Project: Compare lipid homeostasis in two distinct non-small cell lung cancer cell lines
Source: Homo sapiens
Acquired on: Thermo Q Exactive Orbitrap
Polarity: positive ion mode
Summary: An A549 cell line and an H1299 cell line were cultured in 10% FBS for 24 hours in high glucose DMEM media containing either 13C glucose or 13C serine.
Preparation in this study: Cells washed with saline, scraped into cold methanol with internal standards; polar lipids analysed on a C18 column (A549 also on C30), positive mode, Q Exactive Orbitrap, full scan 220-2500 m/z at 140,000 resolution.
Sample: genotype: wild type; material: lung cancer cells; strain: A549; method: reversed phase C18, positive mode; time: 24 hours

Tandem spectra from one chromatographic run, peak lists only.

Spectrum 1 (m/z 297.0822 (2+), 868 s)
strong (>30%): 299.061
medium (5-30%): 283.030 281.050
weak (<5%): 266.998 265.018 225.042 91.057 73.047

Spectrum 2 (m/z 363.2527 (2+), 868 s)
strong (>30%): 149.023 57.070
weak (<5%): 297.554 167.033 104.992 99.116 91.992 67.778 65.419 62.789 62.663 61.234 53.077

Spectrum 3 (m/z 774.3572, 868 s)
strong (>30%): 272.905 227.165 184.073 74.096
medium (5-30%): 312.681 215.877 145.178 83.022 77.021

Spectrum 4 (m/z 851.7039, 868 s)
strong (>30%): 184.073
medium (5-30%): 851.711 86.096
weak (<5%): 639.341 185.076 125.000

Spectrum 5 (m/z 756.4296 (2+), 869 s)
strong (>30%): 463.443 271.587 168.211 96.420 81.069 80.711 73.633 72.624 71.085 65.328 65.117 57.070

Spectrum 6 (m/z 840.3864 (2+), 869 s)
strong (>30%): 184.074 104.992
medium (5-30%): 656.620 486.039 185.993 167.553 103.312 86.096
weak (<5%): 73.312

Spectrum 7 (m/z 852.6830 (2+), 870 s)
strong (>30%): 184.073
medium (5-30%): 86.096
weak (<5%): 711.614 697.337 688.128 640.192 580.625 215.619 213.402 185.077 164.666 152.619 125.000 123.628 95.085 93.289 81.099 60.081

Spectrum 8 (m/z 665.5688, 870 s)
strong (>30%): 647.643 383.399 381.384 100.112
medium (5-30%): 665.565 384.326 381.426 364.358 262.252 199.982 136.844 73.975

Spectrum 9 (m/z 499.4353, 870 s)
strong (>30%): 171.014
medium (5-30%): 475.400 391.302 239.112 155.019 153.003
weak (<5%): 223.117 221.102 137.008 91.998 65.891

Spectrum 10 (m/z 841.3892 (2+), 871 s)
strong (>30%): 184.073 104.992
medium (5-30%): 91.998 86.096
weak (<5%): 755.006 398.904 368.556 355.203 271.775 247.945 230.934 193.475 185.805 174.481 162.634 146.981 96.471 82.757

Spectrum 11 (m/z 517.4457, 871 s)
strong (>30%): 457.435 317.197 213.988 87.875 62.982

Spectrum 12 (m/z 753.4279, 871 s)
strong (>30%): 600.823 373.462 361.378 356.035 346.329 340.004 321.374 306.014 195.202 109.101 97.101 95.085 85.101 83.085 81.070 71.085 67.054 57.070

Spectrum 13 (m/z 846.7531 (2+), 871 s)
strong (>30%): 184.073
medium (5-30%): 575.501 547.472 121.101 95.085 81.070
weak (<5%): 809.082 322.249 265.250 237.221 215.448 135.117 109.101 97.101 86.096 83.085 69.070 67.054

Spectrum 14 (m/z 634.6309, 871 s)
strong (>30%): 262.252
medium (5-30%): 280.263 264.267 263.257 250.251
weak (<5%): 310.689 52.990

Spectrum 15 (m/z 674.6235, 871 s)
strong (>30%): 674.623
medium (5-30%): 599.920 112.038 83.956

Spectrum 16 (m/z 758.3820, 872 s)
strong (>30%): 758.384 734.481 571.901 218.187 67.033 52.958

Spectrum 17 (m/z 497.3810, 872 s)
strong (>30%): 497.381 486.689 428.651 299.240 225.277 214.922 187.952

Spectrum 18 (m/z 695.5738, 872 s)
strong (>30%): 695.568 327.229 265.765
medium (5-30%): 261.914 243.121 196.180 181.994 174.809 109.017 91.128 70.894

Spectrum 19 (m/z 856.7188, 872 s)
strong (>30%): 184.073
medium (5-30%): 856.720 696.980 492.554 273.054 254.808 249.229 152.017 145.906 91.999 86.096 60.090

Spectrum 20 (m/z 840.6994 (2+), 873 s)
strong (>30%): 146.982 104.992
medium (5-30%): 781.613 657.636 483.555 229.136 184.073 174.402 144.279 92.415 91.991 86.096 82.629 77.504 77.055 65.696 61.425 60.547

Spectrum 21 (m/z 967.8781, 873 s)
strong (>30%): 401.351 386.341 384.326 105.070
medium (5-30%): 897.603 896.757 710.219 531.967 492.354 483.355 309.936 270.939 253.233 178.982 113.123

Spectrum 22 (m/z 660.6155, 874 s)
strong (>30%): 391.305 171.014
medium (5-30%): 643.590 262.252 155.019 153.003
weak (<5%): 593.230 484.839 197.143 120.848 115.849 106.126 74.975 73.988 62.928 55.901

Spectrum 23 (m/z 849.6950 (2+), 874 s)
strong (>30%): 184.073
medium (5-30%): 666.651 86.096
weak (<5%): 594.121 400.001 272.904 272.114 192.443 185.076 171.989 107.079 103.322 75.762 60.295

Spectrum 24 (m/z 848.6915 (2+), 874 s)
strong (>30%): 184.073
medium (5-30%): 185.077 86.096
weak (<5%): 468.766 191.222 128.224 127.766 88.994 81.070 74.640 67.993 64.511 63.503 63.249

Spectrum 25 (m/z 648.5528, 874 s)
strong (>30%): 648.551 262.253
medium (5-30%): 635.420 418.223 407.672 405.380 359.332 334.064 280.263 264.267 259.272 252.267 250.251 249.978 58.934

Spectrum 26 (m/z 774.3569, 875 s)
strong (>30%): 184.073
medium (5-30%): 173.995 138.043 123.131

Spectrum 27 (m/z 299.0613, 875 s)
strong (>30%): 299.061 285.027 283.048
medium (5-30%): 281.056 268.996 267.017 227.040 170.903 91.057 73.047 62.981

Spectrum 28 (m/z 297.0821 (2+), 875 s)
strong (>30%): 299.061
medium (5-30%): 283.030 281.050
weak (<5%): 266.998 265.018 225.042 91.057 73.047

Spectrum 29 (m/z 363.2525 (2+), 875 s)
strong (>30%): 149.023 57.070
weak (<5%): 354.168 256.703 228.428 173.020 167.033 99.117 91.991 90.668 73.883 69.971 57.758

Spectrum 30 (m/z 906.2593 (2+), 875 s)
strong (>30%): 359.027 355.068 299.060 285.008 239.093 225.042 167.055 91.057
medium (5-30%): 429.088 292.746 258.391 204.058 174.399 149.691 127.275 111.068 81.408 73.047

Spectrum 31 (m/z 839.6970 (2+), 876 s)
strong (>30%): 780.623 656.630 184.074 146.981 86.096
medium (5-30%): 839.705 727.601 652.277 634.648 627.163 605.772 430.993 412.524 355.829 253.137 240.022 144.253 81.070

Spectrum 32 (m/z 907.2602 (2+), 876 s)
strong (>30%): 360.028 359.027 355.068 300.062 299.062 285.009 240.097 239.095 225.042 167.055 91.057 73.047
medium (5-30%): 878.483 548.382 430.086 429.088 356.067 111.012

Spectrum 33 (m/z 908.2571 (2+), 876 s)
strong (>30%): 880.851 477.268 361.025 360.028 359.026 357.064 355.068 299.060 239.095 225.042 167.055 146.982 91.991 91.057 73.047
medium (5-30%): 820.538 605.532 240.093

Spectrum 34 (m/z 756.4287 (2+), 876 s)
strong (>30%): 621.543 182.132 177.689 121.302 109.875 91.085 90.850 84.070 77.643 71.086 60.873

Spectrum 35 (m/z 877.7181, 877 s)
strong (>30%): 184.073
medium (5-30%): 185.076 86.096
weak (<5%): 810.361 675.431 564.627 535.438 463.000 344.033 244.093 125.000 89.045

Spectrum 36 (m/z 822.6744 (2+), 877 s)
strong (>30%): 184.073
medium (5-30%): 86.096
weak (<5%): 485.111 484.810 463.810 301.561 300.738 223.218 209.849 185.076 181.331 152.621 82.317 62.531

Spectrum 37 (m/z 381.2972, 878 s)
strong (>30%): 381.294
medium (5-30%): 328.807 230.993 214.879

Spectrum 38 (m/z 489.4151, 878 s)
strong (>30%): 484.195 355.386 348.200 301.898 292.831 150.859 119.923 111.894 89.060 66.997

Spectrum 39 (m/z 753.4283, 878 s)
strong (>30%): 340.003 283.758 175.894 160.833 140.115 123.117 97.101 95.086 85.101 83.085 81.070 71.085 69.070 57.070

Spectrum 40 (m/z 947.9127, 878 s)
strong (>30%): 645.627 381.383 100.112
medium (5-30%): 619.461 364.357 355.356 272.163 237.845 149.857
weak (<5%): 129.998

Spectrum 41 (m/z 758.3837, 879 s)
strong (>30%): 707.349 354.681 228.045 173.955 144.961 89.096 68.053

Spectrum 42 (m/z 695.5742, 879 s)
strong (>30%): 695.564 327.228
medium (5-30%): 244.162 124.133 91.991

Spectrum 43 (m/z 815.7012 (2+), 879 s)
strong (>30%): 184.073
medium (5-30%): 86.096
weak (<5%): 698.032 502.420 410.153 376.839 287.363 278.523 247.068 230.586 207.997 135.806 125.000 111.153 101.489 101.212 67.164 60.081

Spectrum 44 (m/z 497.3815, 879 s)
strong (>30%): 497.381 453.128 225.194 174.183 55.051

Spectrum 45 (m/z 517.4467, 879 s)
strong (>30%): 419.912 174.835 115.693 88.768 88.621 71.128 63.336 57.811 53.992

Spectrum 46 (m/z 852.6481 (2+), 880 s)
strong (>30%): 711.624 184.073
medium (5-30%): 862.742 793.628 708.207 669.630 475.943 425.398 398.436 356.384 174.569 146.981 97.101 95.085 86.096 83.086 81.070 71.085

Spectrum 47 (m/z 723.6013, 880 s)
strong (>30%): 723.598
medium (5-30%): 707.324 370.063 340.398 332.945 197.890 63.884 60.056

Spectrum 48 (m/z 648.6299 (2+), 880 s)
strong (>30%): 264.268
medium (5-30%): 282.279 252.268
weak (<5%): 646.255 361.690 318.516 216.721 86.226 65.570 56.049

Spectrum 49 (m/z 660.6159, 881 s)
strong (>30%): 171.014
medium (5-30%): 643.582 634.555 505.365 391.306 276.309 274.301 272.295 270.287 264.268 262.301 155.019 153.003
weak (<5%): 262.255 260.292 178.020 93.992 65.947

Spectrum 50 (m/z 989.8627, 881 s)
strong (>30%): 989.858 705.589
medium (5-30%): 922.779 916.902 722.875 689.591 193.933 142.851 130.998 105.145 97.915

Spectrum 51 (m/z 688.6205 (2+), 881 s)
strong (>30%): 688.619
medium (5-30%): 464.959 402.354 369.693 225.640 221.124 215.506 191.898 103.640 84.756 77.535 63.011

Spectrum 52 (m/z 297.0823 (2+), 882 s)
strong (>30%): 299.061
medium (5-30%): 283.030 281.050
weak (<5%): 266.998 265.019 225.043 91.057 73.047

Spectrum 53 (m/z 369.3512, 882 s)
strong (>30%): 369.347 324.326 161.132 147.117 135.117 109.101 95.085 81.070
medium (5-30%): 215.178 189.163 175.148 149.132 123.117 121.101 111.117 107.086 97.101 83.085

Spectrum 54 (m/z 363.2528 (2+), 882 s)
strong (>30%): 149.023 57.070
weak (<5%): 175.880 167.032 111.023 104.992 99.117 83.028 67.393 61.215 56.669

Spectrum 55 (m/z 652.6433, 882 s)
strong (>30%): 264.268
medium (5-30%): 497.070 282.279 268.282 264.297 252.268
weak (<5%): 634.632 495.763 441.418 265.273 185.868 179.894 107.904 97.989 95.085 81.070 67.054 57.070

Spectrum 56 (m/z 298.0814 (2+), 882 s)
strong (>30%): 300.061
medium (5-30%): 284.031 282.051
weak (<5%): 283.030 267.999 266.019 226.043 225.042 91.057 73.047

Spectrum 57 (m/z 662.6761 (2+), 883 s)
strong (>30%): 276.309 274.301 272.294 264.268 171.013
medium (5-30%): 640.234 615.371 393.308 278.316 272.472 270.287 265.270 260.295 206.995 173.010 136.061 83.068 60.044

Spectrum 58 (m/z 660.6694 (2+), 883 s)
strong (>30%): 391.305 272.295 264.268 171.014
medium (5-30%): 643.584 419.932 276.308 274.302 270.289 262.302 262.253 252.268 155.019 153.003
weak (<5%): 642.667 483.325 137.008 131.335

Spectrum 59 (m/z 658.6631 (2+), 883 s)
strong (>30%): 274.301 272.295 270.288 264.268
medium (5-30%): 640.661 282.276 281.478 262.303 260.293 254.645 222.099 182.421 160.954 127.741 89.059 75.662 56.044 52.163

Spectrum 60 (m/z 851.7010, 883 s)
strong (>30%): 792.621 668.632 184.073 146.982 86.096
medium (5-30%): 755.656 566.122 528.998 299.984 237.034

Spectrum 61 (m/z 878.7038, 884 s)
strong (>30%): 184.073
medium (5-30%): 878.702 185.076 86.096 81.070

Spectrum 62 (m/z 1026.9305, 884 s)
strong (>30%): 963.618 868.828 700.215 505.443 410.860 400.850 395.205 335.371 332.082

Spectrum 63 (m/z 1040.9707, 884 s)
strong (>30%): 74.096
medium (5-30%): 576.228 560.816 453.227 176.831 101.896 76.111

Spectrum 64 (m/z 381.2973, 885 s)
strong (>30%): 381.294
medium (5-30%): 175.109 104.906

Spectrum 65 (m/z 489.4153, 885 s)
strong (>30%): 319.384 121.151 65.048 56.036 56.033

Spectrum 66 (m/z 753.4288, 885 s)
strong (>30%): 612.993 458.065 272.156 221.762 145.842

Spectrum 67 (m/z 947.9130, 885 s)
strong (>30%): 645.627 381.384 100.112
medium (5-30%): 728.739 504.148 364.357 184.073 91.991 73.007

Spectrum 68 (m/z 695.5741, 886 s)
strong (>30%): 695.567 327.229
medium (5-30%): 505.536 475.303 312.987 95.119 93.011 60.056 57.968 55.893

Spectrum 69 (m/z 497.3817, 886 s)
strong (>30%): 497.379 333.294 271.166 155.184 91.991 82.927
medium (5-30%): 87.925

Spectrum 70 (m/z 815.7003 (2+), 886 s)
strong (>30%): 184.073
medium (5-30%): 91.998 86.096
weak (<5%): 827.205 771.390 743.103 359.835 273.132 261.349 216.391 174.109 165.123 140.780 124.999 121.369 121.281 112.499 68.247

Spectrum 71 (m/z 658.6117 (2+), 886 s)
strong (>30%): 658.608
medium (5-30%): 654.830 497.025 385.324 384.408 144.181 105.070 98.955 97.763 91.998 58.754 57.724 57.543

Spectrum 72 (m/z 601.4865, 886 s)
strong (>30%): 601.484 229.001 214.985
medium (5-30%): 483.699 412.349 232.994 213.005 198.990 197.011 151.157 57.034

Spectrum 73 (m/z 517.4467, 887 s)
strong (>30%): 468.721 461.362 214.927 171.013 64.961

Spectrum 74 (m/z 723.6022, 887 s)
strong (>30%): 723.601
medium (5-30%): 351.301 233.146 174.857 127.067 121.024 82.980 61.081 53.916
